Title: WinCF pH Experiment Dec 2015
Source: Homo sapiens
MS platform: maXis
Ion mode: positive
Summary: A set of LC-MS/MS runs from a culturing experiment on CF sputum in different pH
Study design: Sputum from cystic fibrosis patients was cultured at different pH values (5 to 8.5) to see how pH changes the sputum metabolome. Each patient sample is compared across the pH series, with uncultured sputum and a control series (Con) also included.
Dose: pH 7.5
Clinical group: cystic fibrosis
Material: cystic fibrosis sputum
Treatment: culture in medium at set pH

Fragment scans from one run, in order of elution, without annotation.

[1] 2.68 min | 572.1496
127.0480, 14 / 128.0583, 14 / 129.0613, 13 / 152.0561, 100 / 153.0586, 21 / 337.1135, 14 / 438.2237, 15 / 450.8813, 15 / 479.7978, 17 / 511.6253, 14

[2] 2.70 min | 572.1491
112.0836, 10 / 123.8864, 11 / 127.0548, 12 / 135.0321, 12 / 145.0637, 11 / 152.0564, 100 / 161.0587, 13 / 286.1404, 10 / 392.9339, 10 / 422.8924, 9

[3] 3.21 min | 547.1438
127.0489, 27 / 136.0614, 19 / 138.0563, 18 / 161.0578, 29 / 182.1200, 17 / 187.0189, 17 / 207.0739, 34 / 225.0859, 100 / 226.0811, 18 / 378.6979, 18

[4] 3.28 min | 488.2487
112.0529, 26 / 116.0723, 31 / 127.0861, 19 / 143.1173, 100 / 147.1107, 17 / 171.1120, 32 / 187.1067, 37 / 188.1078, 22 / 312.8296, 14 / 315.1624, 28

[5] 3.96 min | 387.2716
178.1189, 26 / 179.1232, 4 / 196.1276, 5 / 205.1293, 100 / 206.1331, 17 / 207.1311, 3

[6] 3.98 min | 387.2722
99.0946, 5 / 102.0548, 5 / 178.1180, 20 / 179.1225, 8 / 186.0387, 5 / 205.1300, 100 / 206.1313, 18 / 212.0947, 5 / 235.1125, 4 / 247.1848, 5

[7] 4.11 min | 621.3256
199.1855, 26 / 250.7763, 28 / 286.1370, 43 / 300.1574, 27 / 320.1170, 30 / 388.2113, 52 / 477.9827, 30 / 492.2349, 29 / 492.9628, 30 / 540.0036, 100

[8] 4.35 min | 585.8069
120.0847, 15 / 157.1372, 13 / 178.1049, 12 / 203.1057, 17 / 204.1062, 16 / 300.1533, 100 / 301.1622, 19 / 367.2117, 12 / 385.2052, 16 / 548.2353, 15

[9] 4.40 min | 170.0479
91.0565, 11 / 103.0573, 11 / 105.0704, 100 / 106.0721, 14 / 115.0555, 10 / 117.0011, 37 / 145.0322, 10 / 145.0755, 10 / 147.9751, 11 / 154.0673, 12

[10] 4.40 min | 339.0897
97.0610, 10 / 108.0834, 9 / 117.0036, 11 / 131.0061, 9 / 145.0318, 14 / 165.9996, 9 / 189.0192, 100 / 207.0312, 64 / 208.0411, 9 / 225.0428, 29

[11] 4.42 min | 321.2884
97.9955, 13 / 105.0730, 12 / 149.1260, 12 / 170.0483, 12 / 207.0262, 25 / 208.9882, 11 / 217.0536, 11 / 218.1122, 14 / 233.1896, 100 / 234.1913, 30

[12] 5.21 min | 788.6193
101.0612, 17 / 126.0551, 15 / 184.0732, 100 / 185.0872, 12 / 186.0739, 13 / 217.1443, 12 / 455.2903, 12 / 546.0343, 13 / 605.5594, 18 / 617.8906, 13

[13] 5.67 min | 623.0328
282.2748, 45 / 291.9556, 31 / 331.1688, 37 / 337.1031, 43 / 437.1935, 57 / 477.9777, 35 / 511.5985, 34 / 540.0060, 100 / 559.0140, 48 / 623.0322, 85

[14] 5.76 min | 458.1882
104.0728, 10 / 136.9214, 16 / 237.1530, 9 / 303.2200, 9 / 319.1931, 53 / 320.1998, 15 / 327.1652, 9 / 337.2026, 100 / 338.2101, 28 / 355.2193, 23

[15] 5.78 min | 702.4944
133.0848, 10 / 146.0997, 10 / 147.0648, 10 / 164.9201, 12 / 184.0713, 31 / 286.2721, 17 / 288.2881, 100 / 289.2927, 21 / 290.3003, 15 / 397.2247, 10

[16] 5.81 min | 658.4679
186.0713, 11 / 244.2631, 100 / 245.2621, 29 / 276.1830, 11 / 323.1753, 11 / 338.0851, 13 / 354.0973, 11 / 365.1348, 11 / 424.3119, 10 / 437.1992, 19

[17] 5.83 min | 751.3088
166.0900, 9 / 184.0768, 10 / 226.2247, 9 / 281.1359, 9 / 327.3310, 8 / 337.1036, 19 / 338.2206, 8 / 437.1945, 100 / 438.1939, 30 / 537.6825, 9

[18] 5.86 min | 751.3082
335.2330, 10 / 337.1046, 28 / 337.2299, 10 / 338.1084, 13 / 339.2450, 10 / 391.8510, 9 / 437.1930, 100 / 438.1449, 11 / 438.1930, 30 / 479.3192, 10

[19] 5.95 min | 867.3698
436.2821, 3 / 437.1900, 8 / 453.1674, 100 / 454.1692, 27 / 455.1682, 13 / 456.1713, 3

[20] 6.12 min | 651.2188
156.1271, 11 / 164.9212, 10 / 335.2145, 22 / 336.9200, 9 / 337.1044, 100 / 337.1567, 11 / 338.1030, 18 / 354.1720, 8 / 365.1347, 12 / 438.1972, 9

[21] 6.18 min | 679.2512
184.0745, 6 / 211.1460, 6 / 337.1042, 65 / 338.1060, 9 / 365.1335, 100 / 365.1906, 7 / 366.1368, 14 / 367.2388, 6 / 431.3261, 5 / 437.1927, 13

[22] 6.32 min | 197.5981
129.0636, 28 / 141.0245, 17 / 147.0762, 28 / 153.0993, 17 / 156.0794, 45 / 157.0691, 20 / 159.0728, 27 / 165.0847, 100 / 177.0835, 43 / 189.0566, 16

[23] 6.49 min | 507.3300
123.1198, 14 / 133.0881, 14 / 184.0726, 20 / 263.1331, 15 / 282.2986, 15 / 287.2129, 14 / 321.2097, 14 / 334.9819, 13 / 463.1032, 15 / 507.3271, 100

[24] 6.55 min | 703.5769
104.1094, 5 / 129.1021, 4 / 184.0729, 100 / 185.0757, 12 / 300.2852, 4 / 365.1349, 18 / 365.1721, 5 / 605.0811, 4 / 605.5652, 4 / 656.4901, 4

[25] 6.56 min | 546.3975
104.1080, 25 / 164.9954, 15 / 184.0725, 100 / 207.9915, 17 / 339.2888, 25 / 340.2961, 17 / 365.1388, 18 / 425.3980, 18 / 476.2298, 15 / 485.2627, 19

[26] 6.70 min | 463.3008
112.1150, 10 / 123.1175, 18 / 143.0879, 11 / 247.7194, 11 / 309.6752, 10 / 332.2112, 11 / 357.1711, 14 / 363.1885, 11 / 401.1845, 10 / 463.3017, 100

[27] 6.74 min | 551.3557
100.0785, 21 / 109.1026, 23 / 111.1196, 15 / 123.0713, 18 / 148.0646, 18 / 175.1145, 17 / 184.0691, 17 / 186.0767, 15 / 509.2631, 24 / 551.3572, 100

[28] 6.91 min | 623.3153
184.0733, 55 / 265.0070, 54 / 283.0167, 57 / 323.2476, 68 / 342.3088, 51 / 365.1333, 100 / 443.2541, 67 / 477.9889, 60 / 478.3400, 54 / 623.3229, 66

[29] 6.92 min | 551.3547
182.0127, 26 / 184.0729, 51 / 235.1339, 18 / 314.8815, 18 / 321.2324, 20 / 339.2120, 22 / 394.3655, 21 / 461.3294, 19 / 478.3192, 18 / 551.3566, 100

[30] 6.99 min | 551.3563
184.0731, 18 / 235.7409, 10 / 256.1247, 10 / 277.2134, 10 / 311.2481, 9 / 321.2130, 12 / 367.3203, 12 / 477.2278, 10 / 521.8378, 10 / 551.3544, 100
